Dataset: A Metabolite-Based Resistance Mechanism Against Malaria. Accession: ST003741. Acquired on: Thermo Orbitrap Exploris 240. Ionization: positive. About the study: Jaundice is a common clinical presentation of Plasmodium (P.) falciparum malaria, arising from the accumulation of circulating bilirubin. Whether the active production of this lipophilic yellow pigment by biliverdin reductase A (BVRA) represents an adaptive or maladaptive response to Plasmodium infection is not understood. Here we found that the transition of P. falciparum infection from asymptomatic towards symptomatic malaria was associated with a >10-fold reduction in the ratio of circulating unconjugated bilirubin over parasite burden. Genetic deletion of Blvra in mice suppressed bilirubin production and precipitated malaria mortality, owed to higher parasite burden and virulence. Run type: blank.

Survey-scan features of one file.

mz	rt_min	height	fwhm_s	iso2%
115.123	0.04	9.5e4	4	-
358.222	0.04	1.5e4	4	-
125.986	0.04	1.2e4	8	-
702.535	0.06	9.6e3	21	-
398.274	0.07	9.2e3	19	-
135.080	0.09	1.1e4	7	-
268.227	0.09	9.3e3	35	-
177.113	0.09	9.1e3	17	-
186.112	0.10	1.2e4	41	-
500.378	0.10	1.2e4	12	-
284.331	0.10	1.2e4	17	-
145.097	0.10	1.0e4	36	-
237.232	0.10	1.0e4	10	-
262.073	0.12	2.0e4	7	-
332.343	0.12	1.7e4	15	-
268.104	0.12	1.0e4	12	-
80.948	0.14	1.2e4	6	-
568.386	0.14	1.0e4	21	-
244.227	0.14	9.8e3	29	-
686.200	0.15	1.0e4	19	-
217.104	0.17	2.0e4	38	-
210.112	0.17	1.3e4	35	-
79.021	0.17	1.1e4	36	-
185.988	0.18	3.5e4	45	-
192.159	0.18	1.2e4	18	-
259.122	0.20	6.8e4	40	-
226.012	0.20	5.6e4	37	-
287.146	0.20	1.4e4	36	-
145.954	0.20	1.4e4	40	-
179.063	0.20	1.1e4	17	-
248.143	0.20	1.1e4	21	-
255.195	0.20	1.0e4	34	-
102.055	0.20	9.3e3	27	-
183.101	0.20	9.2e3	26	-
284.910	0.21	4.7e4	20	-
356.840	0.21	1.4e4	13	-
270.154	0.21	1.2e4	38	-
214.143	0.21	1.2e4	14	-
187.981	0.21	1.2e4	20	-
137.045	0.21	1.1e4	37	-
